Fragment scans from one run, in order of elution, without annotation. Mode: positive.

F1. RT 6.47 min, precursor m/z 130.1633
(130.1631,999)
(88.1148,581)
(87.0067,115)
(74.0987,86)
(57.0719,63)

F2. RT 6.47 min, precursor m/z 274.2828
(274.2823,959)
(256.2710,879)
(238.2600,113)
(226.2599,117)
(97.1042,74)
(95.0885,146)
(88.0786,101)
(83.0880,116)
(81.0724,155)
(69.0719,97)
(67.0564,162)
(60.0464,999)
(57.0719,113)
(55.0563,119)

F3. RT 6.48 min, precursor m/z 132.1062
(117.9631,41)
(115.9677,55)
(98.0105,94)
(97.0126,161)
(89.0047,249)
(88.0069,401)
(86.0990,999)
(69.0720,63)

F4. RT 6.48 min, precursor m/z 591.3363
(591.3354,457)
(466.2468,78)
(343.1754,999)
(225.1454,46)
(211.1294,59)
(180.1080,66)
(164.0757,204)
(136.0798,150)

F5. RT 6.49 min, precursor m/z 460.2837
(415.2239,61)
(135.0846,233)
(119.0892,999)
(107.0888,158)
(69.0356,53)

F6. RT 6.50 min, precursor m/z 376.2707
(376.2704,999)
(358.2577,29)
(302.1951,142)
(293.1945,64)
(292.2107,70)
(282.9754,19)
(275.1838,69)
(219.1184,24)
(218.1353,33)
(209.1346,74)
(191.1237,20)
(126.0587,44)
(125.0745,48)
(57.0718,432)

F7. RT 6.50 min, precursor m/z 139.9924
(116.9754,999)
(112.1053,48)
(83.1147,49)
(83.0629,105)
(70.0674,71)
(58.0670,126)
(57.9368,263)
(54.9557,42)

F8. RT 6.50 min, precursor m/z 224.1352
(224.1348,999)
(200.9783,55)
(165.0597,357)
(159.9736,65)
(141.9626,71)
(121.0685,247)
(119.0529,88)
(113.9671,104)
(95.0520,44)
(93.0727,711)
(91.0570,210)
(79.0566,222)
(60.0828,66)
(58.0671,139)

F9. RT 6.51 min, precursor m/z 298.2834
(280.2718,999)
(262.2598,52)
(250.2605,42)
(109.1046,46)
(95.0884,114)
(91.0568,49)
(82.0675,72)
(81.0723,123)
(79.0567,69)
(69.0720,83)
(67.0565,121)
(56.0515,158)
(55.0562,163)

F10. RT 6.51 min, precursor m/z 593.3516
(593.3510,868)
(468.2621,100)
(344.1830,999)
(343.1752,543)
(303.1789,139)
(285.1683,389)
(271.1509,94)
(270.1431,75)
(225.1457,156)
(212.1371,86)
(211.1294,125)
(180.1076,309)
(164.0758,155)
(136.0802,132)

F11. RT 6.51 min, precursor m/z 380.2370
(380.2378,244)
(289.1879,73)
(271.1773,92)
(230.1643,534)
(191.1126,320)
(177.0962,80)
(151.0800,999)
(139.1160,78)
(123.0843,139)
(111.1203,101)
(95.0883,113)
(92.0557,210)
(75.0286,628)
(69.0720,212)

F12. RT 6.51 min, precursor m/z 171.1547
(171.1543,917)
(100.1149,61)
(89.0736,785)
(83.0881,242)
(72.0466,999)
(55.0561,240)

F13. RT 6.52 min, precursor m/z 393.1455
(376.2704,999)
(302.1950,77)
(299.1004,237)
(293.1945,50)
(287.0998,139)
(275.1839,40)
(209.1348,59)
(197.0504,105)
(179.0393,407)
(167.0391,89)
(149.0279,63)
(147.0487,49)
(107.0524,68)
(57.0719,200)

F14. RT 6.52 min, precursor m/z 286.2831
(268.2715,999)
(250.2602,67)
(238.2600,92)
(95.0883,69)
(93.0727,51)
(83.0881,52)
(82.0676,45)
(81.0724,100)
(79.0565,70)
(69.0720,103)
(67.0564,91)
(57.0718,61)
(56.0514,155)
(55.0561,128)

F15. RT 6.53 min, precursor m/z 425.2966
(380.2371,999)
(242.1652,126)
(230.1641,684)
(191.1124,239)
(151.0801,900)
(149.1006,96)
(139.1158,129)
(123.1205,90)
(123.0846,88)
(111.1204,155)
(92.0557,233)
(81.0725,140)
(75.0286,749)
(69.0721,224)

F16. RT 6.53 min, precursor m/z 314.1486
(286.1160,114)
(268.1049,999)
(212.1134,141)
(184.1177,88)

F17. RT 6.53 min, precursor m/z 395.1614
(378.2756,40)
(377.2745,103)
(301.1162,405)
(289.1158,177)
(207.0712,46)
(195.0713,383)
(183.0708,104)
(177.0600,203)
(153.0594,182)
(149.0641,43)
(107.0524,999)

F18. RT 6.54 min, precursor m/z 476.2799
(343.2734,124)
(325.2611,44)
(297.1419,385)
(279.1317,84)
(151.0800,65)
(135.0843,135)
(133.0689,999)
(129.0583,44)
(121.1046,50)
(119.0891,56)
(107.0890,105)
(105.0730,61)
(95.0883,53)
(81.0723,79)

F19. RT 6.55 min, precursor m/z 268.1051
(268.1049,999)
(250.2601,33)
(238.2591,50)
(212.1134,305)
(184.1178,267)
(95.0882,42)
(83.0878,45)
(82.0674,35)
(81.0724,48)
(69.0720,45)
(67.0563,38)
(57.0718,32)
(56.0514,65)
(55.0562,72)

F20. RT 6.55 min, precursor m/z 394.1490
(377.2737,736)
(376.2705,999)
(302.1960,107)
(300.1042,280)
(299.0998,195)
(288.1036,151)
(287.1002,138)
(209.1349,107)
(197.0509,133)
(180.0431,216)
(179.0394,450)
(167.0394,110)
(107.0524,96)
(57.0719,347)

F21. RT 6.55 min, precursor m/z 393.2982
(376.2704,999)
(302.1946,73)
(299.1003,367)
(293.1950,52)
(287.1000,231)
(209.1351,63)
(197.0505,131)
(179.0393,511)
(167.0390,87)
(149.0281,57)
(147.0485,60)
(107.0524,92)
(57.0719,232)

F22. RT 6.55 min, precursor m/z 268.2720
(268.2716,999)
(250.2632,101)
(240.1093,75)
(238.2595,73)
(212.1138,536)
(184.1183,697)
(95.0884,111)
(83.0880,104)
(81.0724,115)
(69.0719,138)
(67.0564,146)
(57.0718,110)
(56.0514,112)
(55.0562,131)

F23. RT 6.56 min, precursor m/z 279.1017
(279.1015,999)
(219.0636,383)
(204.0499,95)
(201.0525,259)
(173.0571,77)
(156.0161,52)
(149.0279,504)
(124.0906,102)
(108.0476,71)
(95.0884,94)
(92.0522,88)
(91.0569,47)
(81.0723,121)
(67.0564,90)

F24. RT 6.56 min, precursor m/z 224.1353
(224.1349,999)
(200.9784,53)
(165.0597,373)
(159.9740,64)
(155.9791,61)
(141.9629,60)
(121.0685,231)
(119.0529,66)
(113.9672,109)
(93.0728,682)
(91.0570,187)
(79.0566,232)
(60.0828,88)
(58.0671,159)

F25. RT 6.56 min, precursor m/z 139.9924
(130.0432,52)
(116.9755,999)
(83.0630,101)
(58.0672,309)
(57.9368,260)

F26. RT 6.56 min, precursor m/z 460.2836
(415.2223,49)
(135.0845,270)
(119.0892,999)
(107.0887,149)
(69.0356,73)

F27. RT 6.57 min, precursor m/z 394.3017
(377.2737,999)
(376.2703,555)
(303.1979,61)
(302.1964,64)
(301.1159,177)
(300.1029,111)
(288.1037,91)
(209.1348,78)
(195.0712,118)
(180.0429,88)
(179.0394,144)
(177.0601,78)
(107.0524,287)
(57.0718,307)

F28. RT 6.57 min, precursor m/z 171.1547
(171.1544,976)
(100.1149,43)
(89.0737,969)
(83.0880,267)
(72.0467,999)
(55.0563,228)

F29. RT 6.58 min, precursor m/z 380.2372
(380.2359,206)
(242.1644,83)
(230.1643,466)
(191.1124,338)
(177.0963,71)
(151.0800,999)
(139.1160,77)
(123.0842,71)
(111.1203,113)
(95.0885,103)
(92.0556,196)
(81.0724,79)
(75.0286,626)
(69.0721,184)

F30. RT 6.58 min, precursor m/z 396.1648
(378.2758,103)
(302.1197,331)
(301.1157,249)
(290.1188,129)
(289.1154,116)
(196.0760,191)
(195.0711,371)
(184.0747,61)
(183.0707,105)
(178.0636,74)
(177.0599,180)
(153.0594,201)
(108.0557,365)
(107.0524,999)

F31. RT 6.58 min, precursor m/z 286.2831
(268.2715,999)
(250.2601,87)
(238.2597,110)
(95.0884,70)
(93.0725,45)
(83.0880,64)
(82.0675,45)
(81.0723,79)
(79.0566,53)
(69.0720,112)
(67.0564,123)
(57.0719,71)
(56.0514,171)
(55.0562,120)

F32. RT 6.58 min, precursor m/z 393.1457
(376.2704,999)
(302.1959,83)
(299.1004,167)
(293.1950,44)
(287.0999,110)
(209.1348,67)
(197.0509,64)
(179.0393,270)
(167.0390,48)
(107.0525,47)
(57.0719,194)

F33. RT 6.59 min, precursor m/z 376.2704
(376.2706,999)
(302.1959,181)
(293.1967,77)
(292.2119,62)
(275.1838,76)
(209.1356,72)
(199.1547,41)
(173.9364,39)
(57.0719,389)

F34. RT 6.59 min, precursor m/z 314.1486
(286.1161,113)
(268.1048,999)
(212.1135,143)
(184.1176,88)

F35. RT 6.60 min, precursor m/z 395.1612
(378.2747,48)
(377.2748,92)
(301.1159,509)
(289.1157,224)
(207.0710,41)
(195.0712,367)
(183.0706,119)
(177.0600,197)
(153.0593,203)
(149.0643,49)
(107.0524,999)

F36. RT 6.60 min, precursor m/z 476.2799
(343.2739,114)
(297.1425,242)
(279.1305,78)
(135.0846,55)
(133.0690,999)
(121.1052,41)
(119.0893,52)
(107.0888,62)
(105.0730,60)
(81.0723,52)
(69.0356,45)
(67.0564,43)

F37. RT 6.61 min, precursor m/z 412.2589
(408.0345,53)
(351.2018,64)
(333.2932,48)
(271.2349,999)
(240.2406,68)
(224.0070,49)
(167.9131,49)
(97.1038,63)
(95.0884,126)
(85.1037,63)
(81.0724,117)
(71.0877,115)
(62.0620,193)
(57.0718,164)

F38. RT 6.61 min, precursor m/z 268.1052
(268.1049,999)
(224.0391,24)
(212.1136,288)
(184.1178,366)
(102.0330,29)
(67.0563,32)

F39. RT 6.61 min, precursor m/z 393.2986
(376.2701,326)
(300.1053,55)
(299.1004,732)
(287.1000,522)
(205.0562,43)
(197.0507,250)
(179.0394,999)
(167.0388,178)
(149.0277,101)
(147.0485,115)
(121.0321,48)
(107.0524,185)
(57.0718,62)

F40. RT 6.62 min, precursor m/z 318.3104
(318.3097,539)
(300.2981,187)
(282.2882,124)
(95.0883,40)
(60.0464,999)
(57.0719,44)
(56.0514,65)
(55.0560,49)

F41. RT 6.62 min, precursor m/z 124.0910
(124.0907,999)
(112.0434,53)
(96.0473,42)
(83.0631,187)
(66.0847,27)

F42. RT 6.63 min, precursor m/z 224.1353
(224.1350,999)
(165.0597,396)
(159.9737,73)
(155.9794,58)
(141.9628,65)
(121.0686,276)
(119.0529,68)
(113.9672,157)
(95.0520,59)
(93.0728,718)
(91.0570,214)
(79.0566,224)
(60.0829,95)
(58.0672,163)

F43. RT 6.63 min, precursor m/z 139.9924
(116.9756,999)
(90.0774,43)
(83.0632,53)
(69.0720,56)
(58.0672,321)
(57.9369,201)

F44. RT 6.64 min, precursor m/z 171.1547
(171.1544,938)
(100.1149,89)
(89.0736,861)
(83.0880,236)
(72.0466,999)
(55.0562,192)

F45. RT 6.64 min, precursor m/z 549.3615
(424.2712,93)
(303.1795,564)
(300.1931,75)
(299.1832,114)
(259.1880,573)
(180.1074,999)
(164.0757,100)
(138.0955,62)
(136.1164,998)
(136.0798,78)
(134.1005,72)
(124.0796,364)
(121.0921,56)
(120.0844,66)

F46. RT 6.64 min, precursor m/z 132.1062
(117.9632,45)
(115.9679,78)
(98.0104,142)
(97.0126,174)
(89.0048,255)
(88.0069,413)
(86.0991,999)
(69.0720,66)

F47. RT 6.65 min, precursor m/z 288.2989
(288.2983,571)
(270.2870,848)
(252.2771,98)
(240.2757,146)
(109.1046,75)
(97.1039,77)
(95.0884,203)
(83.0880,112)
(81.0723,177)
(69.0719,108)
(67.0564,143)
(60.0464,999)
(57.0719,75)
(55.0562,127)

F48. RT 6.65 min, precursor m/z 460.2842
(165.0963,40)
(135.0847,256)
(119.0892,999)
(109.1045,41)
(107.0889,158)
(95.0885,55)
(91.0568,48)
(81.0723,56)

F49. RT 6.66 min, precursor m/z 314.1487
(286.1162,115)
(268.1049,999)
(212.1135,122)
(184.1178,80)

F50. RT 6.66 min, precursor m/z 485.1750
(391.1290,999)
(379.1291,511)
(297.0844,411)
(285.0845,272)
(273.0837,130)
(271.0683,198)
(253.0568,138)
(195.0347,880)
(183.0344,203)
(177.0236,848)
(165.0233,725)
(121.0686,179)
(109.0319,317)
(107.0525,722)

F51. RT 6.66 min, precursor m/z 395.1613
(301.1157,471)
(289.1158,225)
(216.0099,65)
(195.0715,326)
(183.0705,124)
(177.0597,219)
(165.0577,64)
(153.0594,187)
(147.0470,51)
(136.1402,57)
(133.0055,58)
(108.1169,57)
(107.0524,999)
(54.0421,56)

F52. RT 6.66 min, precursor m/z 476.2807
(343.2740,216)
(325.2615,60)
(297.1423,303)
(279.1313,85)
(135.1205,50)
(135.0851,52)
(133.0690,999)
(121.1048,40)
(119.0894,105)
(107.0888,132)
(105.0731,81)
(93.0728,63)
(81.0723,69)

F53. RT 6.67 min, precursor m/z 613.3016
(516.3157,153)
(498.3033,435)
(480.2919,546)
(462.2808,999)
(337.2626,357)
(319.2515,201)
(227.1497,175)
(209.1389,196)
(208.0703,139)
(199.1544,133)
(159.1217,133)
(157.1065,119)
(126.0258,736)
(119.0893,145)

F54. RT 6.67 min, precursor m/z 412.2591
(394.2479,59)
(271.2347,999)
(240.2400,132)
(123.1201,83)
(109.1041,66)
(95.0882,132)
(81.0724,130)
(71.0875,87)
(67.0564,78)
(62.0621,225)
(57.0718,232)

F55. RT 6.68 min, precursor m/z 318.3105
(318.3099,570)
(300.2991,181)
(282.2874,143)
(69.0721,50)
(60.0464,999)
(56.0515,83)

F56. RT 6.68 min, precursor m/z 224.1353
(224.1350,999)
(165.0598,357)
(159.9741,105)
(155.9797,53)
(141.9630,79)
(121.0685,253)
(119.0529,91)
(113.9672,164)
(95.0520,55)
(93.0728,729)
(91.0571,205)
(79.0566,243)
(60.0828,85)
(58.0671,153)

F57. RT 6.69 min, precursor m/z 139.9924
(116.9755,999)
(83.0630,99)
(58.9090,44)
(58.0671,325)
(57.9368,233)

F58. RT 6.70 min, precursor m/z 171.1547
(171.1544,916)
(100.1152,48)
(89.0736,872)
(83.0881,243)
(72.0466,999)
(55.0562,187)

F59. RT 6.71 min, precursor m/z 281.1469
(147.0698,114)
(135.0846,999)
(129.0587,125)
(119.0894,109)
(111.0473,100)
(107.0888,873)
(91.0570,76)
(91.0418,79)
(85.0310,186)
(83.0517,133)
(69.0357,554)
(61.0305,144)
(57.0355,179)
(55.0563,67)

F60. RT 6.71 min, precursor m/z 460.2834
(415.2236,86)
(281.1468,42)
(135.0846,212)
(119.0892,999)
(107.0888,121)
(69.0357,40)

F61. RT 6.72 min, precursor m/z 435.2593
(418.2330,41)
(137.0911,67)
(136.0880,187)
(135.0846,279)
(121.0959,214)
(120.0926,743)
(119.0892,999)
(108.0922,138)
(107.0889,243)
(91.0570,73)
(69.0357,106)

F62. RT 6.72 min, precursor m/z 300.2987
(282.2877,999)
(264.2776,77)
(252.2762,93)
(95.0885,76)
(83.0881,53)
(81.0723,86)
(79.0568,43)
(69.0720,111)
(69.0356,46)
(67.0563,123)
(57.0719,88)
(56.0514,100)
(55.0562,99)

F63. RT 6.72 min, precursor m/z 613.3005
(516.3167,182)
(498.3037,387)
(480.2927,477)
(462.2812,999)
(337.2623,324)
(319.2518,187)
(227.1500,163)
(209.1385,199)
(208.0694,101)
(199.1541,111)
(159.1215,90)
(157.1062,95)
(126.0258,600)
(81.0723,89)

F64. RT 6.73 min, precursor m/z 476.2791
(415.2234,84)
(281.1466,46)
(135.0846,236)
(119.0892,999)
(107.0888,164)
(69.0357,60)

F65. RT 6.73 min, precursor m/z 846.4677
(415.2236,187)
(281.1468,47)
(135.0846,271)
(119.0892,999)
(107.0888,159)
(69.0357,73)

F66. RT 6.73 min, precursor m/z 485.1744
(391.1290,999)
(379.1288,505)
(297.0847,490)
(285.0847,287)
(273.0841,185)
(271.0679,226)
(195.0350,904)
(183.0345,190)
(177.0235,889)
(165.0233,756)
(121.0686,199)
(109.0318,442)
(107.0524,606)
(81.0358,138)

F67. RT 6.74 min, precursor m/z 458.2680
(415.2244,42)
(135.0846,215)
(119.0892,999)
(107.0889,151)
(91.0570,44)
(69.0356,51)

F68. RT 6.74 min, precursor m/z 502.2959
(415.2246,77)
(135.0843,129)
(119.0892,999)
(107.0887,56)
(88.0784,611)
(87.0944,156)
(70.0672,136)
(69.0356,44)

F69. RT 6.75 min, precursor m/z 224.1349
(224.1349,999)
(200.9788,53)
(165.0596,366)
(159.9742,95)
(155.9792,55)
(141.9632,105)
(121.0685,226)
(119.0530,64)
(113.9673,177)
(93.0728,676)
(91.0570,203)
(79.0566,228)
(60.0827,72)
(58.0672,156)

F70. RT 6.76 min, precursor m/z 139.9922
(122.0753,61)
(116.9755,999)
(98.0744,106)
(94.0686,41)
(83.0627,55)
(70.0673,69)
(69.0722,47)
(58.0671,201)
(58.0307,46)
(57.9369,222)

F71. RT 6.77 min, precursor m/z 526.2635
(237.1191,69)
(197.0868,999)
(182.0625,63)
(169.0912,62)
(154.0672,117)
(151.0801,90)
(149.1005,53)
(126.0258,107)
(123.1205,72)
(109.1047,42)
(107.0887,65)
(95.0884,92)
(93.0728,62)
(81.0724,114)

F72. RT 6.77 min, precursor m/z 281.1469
(147.0695,107)
(135.0845,999)
(129.0588,124)
(119.0891,77)
(111.0476,94)
(107.0888,659)
(91.0570,67)
(91.0418,79)
(85.0310,145)
(83.0517,123)
(81.0358,58)
(69.0357,500)
(61.0304,89)
(57.0355,151)

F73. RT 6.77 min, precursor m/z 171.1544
(171.1544,999)
(100.1154,66)
(89.0736,907)
(83.0880,227)
(72.0466,914)
(55.0561,219)

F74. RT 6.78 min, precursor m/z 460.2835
(415.2234,83)
(281.1470,41)
(135.0846,198)
(119.0892,999)
(107.0888,139)
(69.0357,45)

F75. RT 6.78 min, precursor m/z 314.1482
(286.1162,102)
(268.1048,999)
(212.1133,109)
(184.1178,89)

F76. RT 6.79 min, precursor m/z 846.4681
(415.2238,235)
(281.1471,41)
(135.0846,260)
(119.0892,999)
(107.0888,169)
(69.0357,64)

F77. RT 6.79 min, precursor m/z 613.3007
(516.3177,144)
(498.3033,457)
(480.2929,435)
(462.2809,999)
(337.2630,348)
(319.2511,201)
(227.1499,181)
(213.1694,129)
(209.1391,254)
(208.0707,137)
(199.1548,146)
(126.0259,678)
(107.0889,143)
(105.0728,120)

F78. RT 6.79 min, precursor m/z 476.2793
(415.2245,67)
(135.0845,226)
(133.0692,47)
(119.0893,999)
(107.0888,208)
(69.0357,83)

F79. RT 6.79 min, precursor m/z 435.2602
(417.2302,47)
(137.0907,56)
(136.0880,212)
(135.0847,225)
(121.0961,190)
(120.0926,738)
(119.0893,999)
(108.0921,167)
(107.0889,248)
(91.0570,54)
(69.0357,125)

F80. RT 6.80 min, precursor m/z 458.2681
(135.0845,215)
(119.0892,999)
(107.0888,165)
(69.0356,57)

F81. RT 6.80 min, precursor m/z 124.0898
(124.0909,999)
(107.0641,36)
(83.0630,185)
(81.0475,23)
(57.0107,11)
(54.0358,12)

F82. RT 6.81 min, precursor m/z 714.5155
(300.2990,164)
(282.2876,999)
(264.2766,63)
(252.2761,101)
(119.0892,58)
(95.0884,55)
(83.0880,46)
(81.0723,56)
(69.0721,69)
(67.0564,68)
(57.0719,47)
(56.0515,116)
(55.0562,72)

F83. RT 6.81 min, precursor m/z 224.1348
(224.1349,999)
(200.9788,50)
(165.0598,401)
(159.9743,126)
(155.9793,66)
(141.9631,87)
(121.0686,255)
(119.0527,64)
(113.9671,188)
(93.0728,733)
(91.0569,128)
(79.0566,234)
(60.0828,71)
(58.0672,141)

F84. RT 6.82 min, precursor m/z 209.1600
(209.1600,999)
(193.1288,13)
(181.1637,15)
(153.0957,106)
(135.0845,20)
(125.0999,35)
(107.0890,20)
(97.0680,13)
(83.0878,24)
(83.0517,21)
(69.0721,29)
(68.9993,23)
(57.0719,195)
(55.0562,12)

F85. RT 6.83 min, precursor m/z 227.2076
(191.1853,781)
(151.1528,623)
(149.1376,367)
(135.1209,403)
(123.1207,343)
(121.1049,507)
(109.1045,999)
(107.0888,352)
(95.0885,998)
(83.0881,303)
(81.0724,340)
(69.0721,795)
(67.0564,249)
(55.0562,272)

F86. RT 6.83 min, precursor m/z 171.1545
(171.1545,999)
(100.1155,51)
(89.0737,812)
(83.0880,276)
(72.0466,840)
(55.0561,180)

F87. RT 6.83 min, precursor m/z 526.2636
(237.1190,94)
(197.0869,999)
(154.0676,113)
(151.0797,130)
(149.1009,208)
(126.0260,136)
(123.1204,70)
(119.0889,62)
(109.1045,85)
(107.0887,80)
(95.0883,125)
(93.0727,76)
(81.0723,175)
(67.0563,83)

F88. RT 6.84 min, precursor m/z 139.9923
(122.0749,185)
(116.9756,999)
(99.0582,122)
(98.0743,528)
(83.0630,78)
(71.0624,51)
(70.0672,65)
(58.0672,178)
(58.0307,139)
(57.9367,230)

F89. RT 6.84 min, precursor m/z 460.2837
(415.2251,79)
(135.0845,215)
(119.0893,999)
(107.0888,117)

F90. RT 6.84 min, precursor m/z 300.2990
(282.2875,999)
(264.2763,72)
(252.2763,101)
(95.0883,59)
(93.0726,50)
(83.0881,56)
(82.0675,48)
(81.0723,79)
(79.0566,49)
(69.0720,66)
(67.0564,95)
(57.0719,53)
(56.0515,135)
(55.0562,97)

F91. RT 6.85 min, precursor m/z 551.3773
(305.1944,64)
(259.1882,325)
(180.1075,999)
(138.0956,52)
(136.1164,429)
(124.0793,84)
(121.0922,41)
(83.0880,45)

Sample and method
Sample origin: Mus musculus
Acquired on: Q Exactive
Study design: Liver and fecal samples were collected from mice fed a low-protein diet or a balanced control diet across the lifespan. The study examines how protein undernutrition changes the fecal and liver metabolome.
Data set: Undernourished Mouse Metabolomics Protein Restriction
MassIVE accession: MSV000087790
